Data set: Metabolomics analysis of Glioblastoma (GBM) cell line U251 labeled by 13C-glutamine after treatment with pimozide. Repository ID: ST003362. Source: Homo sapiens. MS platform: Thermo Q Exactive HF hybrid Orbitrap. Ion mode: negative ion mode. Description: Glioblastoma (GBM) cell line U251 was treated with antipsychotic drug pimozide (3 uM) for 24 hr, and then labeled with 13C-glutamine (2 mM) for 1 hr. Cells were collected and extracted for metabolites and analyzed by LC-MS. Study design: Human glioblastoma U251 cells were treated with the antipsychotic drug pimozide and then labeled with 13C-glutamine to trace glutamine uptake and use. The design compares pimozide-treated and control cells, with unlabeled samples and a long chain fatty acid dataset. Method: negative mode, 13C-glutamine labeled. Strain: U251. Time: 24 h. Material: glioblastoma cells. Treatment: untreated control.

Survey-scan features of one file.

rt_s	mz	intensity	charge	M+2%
63	518.606	1.6e6	-	-
63	576.564	1.6e6	-	-
63	440.680	1.4e6	-	-
63	458.650	1.4e6	-	-
63	578.562	1.3e6	-	-
63	178.007	1.3e6	-	-
63	121.944	1.3e6	-	-
63	516.608	1.1e6	-	-
63	462.644	1.0e6	-	-
63	574.567	1.0e6	-	-
63	498.638	9.9e5	-	-
63	564.584	9.7e5	-	-
63	404.686	9.7e5	-	-
63	234.869	8.3e5	-	-
63	618.551	8.0e5	-	-
63	381.913	7.3e5	-	-
63	515.801	7.0e5	-	-
63	398.695	6.8e5	-	-
63	456.654	6.6e5	-	-
63	300.749	6.4e5	-	-
63	620.547	6.2e5	-	-
63	517.798	6.1e5	-	-
63	293.924	6.0e5	-	-
63	526.640	5.4e5	-	-
63	235.965	5.3e5	-	-
63	592.538	5.2e5	-	-
63	594.535	4.9e5	-	-
63	812.393	4.9e5	-	-
63	294.824	4.8e5	-	-
63	636.521	4.5e5	-	-
63	808.399	4.5e5	-	-
63	566.581	4.5e5	-	-
63	622.544	4.4e5	-	-
63	676.509	4.4e5	-	-
63	514.612	4.3e5	-	-
63	275.951	4.0e5	-	-
63	277.948	4.0e5	-	-
63	616.554	4.0e5	-	-
63	556.598	4.0e5	-	-
63	358.707	3.9e5	-	-
63	573.759	3.7e5	-	-
63	796.420	3.7e5	-	-
63	474.624	3.7e5	-	-
63	678.507	3.7e5	-	-
63	534.579	3.7e5	-	-
63	575.755	3.6e5	-	-
63	351.882	3.6e5	-	-
63	561.779	3.4e5	-	-
63	794.421	3.3e5	-	-
63	418.663	3.3e5	-	-
63	446.719	3.1e5	-	-
63	406.684	2.6e5	-	-
63	213.913	2.1e5	-	-
63	555.788	2.0e5	-	-
63	544.623	1.9e5	-	-
63	638.517	1.9e5	-	-
63	486.666	1.9e5	-	-
63	692.483	1.9e5	-	-
63	590.538	1.8e5	-	-
63	262.976	1.7e5	-	-
63	520.603	1.3e6	-	-
63	166.860	1.1e6	-	-
63	274.792	1.0e6	-	-
63	448.668	8.4e5	-	-
63	464.641	5.6e5	-	-
63	302.746	5.1e5	-	-
63	409.840	4.7e5	-	-
63	159.845	4.2e5	-	-
63	503.821	3.9e5	-	-
63	416.665	3.4e5	-	-
63	405.886	2.0e5	-	-
63	520.646	1.7e5	-	-
63	168.858	1.2e6	-	-
63	346.727	1.0e6	-	-
63	580.557	7.9e5	-	-
63	522.599	5.0e5	-	-
63	170.855	4.2e5	-	-
63	299.880	4.0e5	-	-
63	504.674	3.8e5	-	-
63	290.766	3.4e5	-	-
63	170.833	3.2e5	-	-
63	694.482	1.9e5	-	-
63	179.903	1.8e5	-	-
63	382.721	1.6e6	-	-
63	340.736	1.4e6	-	-
63	224.819	1.3e6	-	-
63	228.813	1.0e6	-	-
63	506.626	9.3e5	-	-
63	156.878	8.4e5	-	-
63	332.750	6.6e5	-	-
63	390.709	5.7e5	-	-
63	404.733	4.6e5	-	-
63	187.873	4.2e5	-	-
63	476.620	4.0e5	-	-
63	508.623	3.8e5	-	-
63	349.647	3.1e5	-	-
63	177.906	2.3e5	-	-
63	439.871	1.1e6	-	-
63	386.761	1.0e6	-	-
63	559.783	7.6e5	-	-
63	557.786	7.4e5	-	-
63	457.842	6.3e5	-	-
63	291.926	6.0e5	-	-
63	459.839	5.0e5	-	-
63	215.868	4.7e5	-	-
63	141.868	4.6e5	-	-
63	297.883	4.4e5	-	-
63	410.743	4.3e5	-	-
63	465.842	4.1e5	-	-
63	295.820	4.0e5	-	-
63	125.873	4.0e5	-	-
63	407.883	3.8e5	-	-
63	506.669	2.6e5	-	-
63	406.730	2.4e5	-	-
63	463.845	2.4e5	-	-
63	513.804	2.1e5	-	-
63	521.802	2.1e5	-	-
63	467.800	2.1e5	-	-
63	615.745	1.9e5	-	-
63	82.972	1.6e6	-	-
63	499.826	1.4e6	-	-
63	388.759	1.3e6	-	-
63	189.858	1.2e6	-	-
63	443.864	1.2e6	-	-
63	501.823	1.1e6	-	-
63	209.081	1.0e6	-	-
63	390.756	8.8e5	-	-
63	233.968	8.3e5	-	-
63	341.925	6.9e5	-	-
63	281.969	6.7e5	-	-
63	183.963	6.5e5	-	-
63	346.775	5.9e5	-	-
63	224.011	5.0e5	-	-
63	93.803	3.8e5	-	-
63	92.066	2.9e5	-	-
63	76.923	2.9e5	-	-
63	402.736	2.8e5	-	-
63	324.998	2.3e5	-	-
63	127.870	2.1e5	-	-
63	181.038	2.1e5	-	-
64	327.944	1.4e6	-	-
64	269.989	7.3e5	-	-
64	497.830	7.2e5	-	-
64	445.860	5.6e5	-	-
64	239.924	5.1e5	-	-
64	455.846	4.6e5	-	-
64	357.839	4.6e5	-	-
64	467.944	3.0e5	-	-
64	260.979	2.7e5	-	-
64	326.995	2.3e5	-	-
64	215.984	1.6e5	-	-
64	165.836	1.4e6	-	-
64	383.908	1.1e6	-	-
64	332.798	9.9e5	-	-
64	339.929	6.7e5	-	-
64	214.049	5.4e5	-	-
64	407.989	5.0e5	-	-
64	131.083	4.9e5	-	-
64	152.083	4.9e5	-	-
64	203.020	4.8e5	-	-
64	382.957	4.8e5	-	-
64	384.953	4.6e5	-	-
64	130.889	2.4e5	-	-
64	269.929	2.0e5	-	-
64	243.923	7.3e5	-	-
64	344.778	4.5e5	-	-
64	245.920	2.8e5	-	-
64	522.791	2.5e5	-	-
64	465.948	2.4e5	-	-
64	148.072	2.1e5	-	-
64	424.847	2.1e5	-	-
64	188.052	1.4e6	-	-
64	189.989	1.4e6	-	-
64	194.002	8.0e5	-	-
64	274.839	6.7e5	-	-
64	385.955	6.1e5	-	-
64	409.986	4.9e5	-	-
64	466.830	2.8e5	-	-
64	207.033	2.1e5	-	-
64	524.789	2.0e5	-	-
64	211.078	2.0e5	-	-
64	341.903	1.3e6	-	-
64	408.873	7.0e5	-	-
64	319.922	6.5e5	-	-
64	211.971	5.5e5	-	-
64	462.836	2.8e5	-	-
64	459.816	2.6e5	-	-
64	279.934	2.3e5	-	-
64	149.278	1.7e5	-	-
64	348.917	1.6e6	-	-
64	406.876	1.5e6	-	-
64	346.921	1.5e6	-	-
64	343.900	1.3e6	-	-
64	404.878	9.8e5	-	-
64	399.862	8.7e5	-	-
64	135.040	6.7e5	-	-
64	422.850	6.0e5	-	-
64	417.834	5.7e5	-	-
64	350.914	5.1e5	-	-
64	359.875	3.0e5	-	-
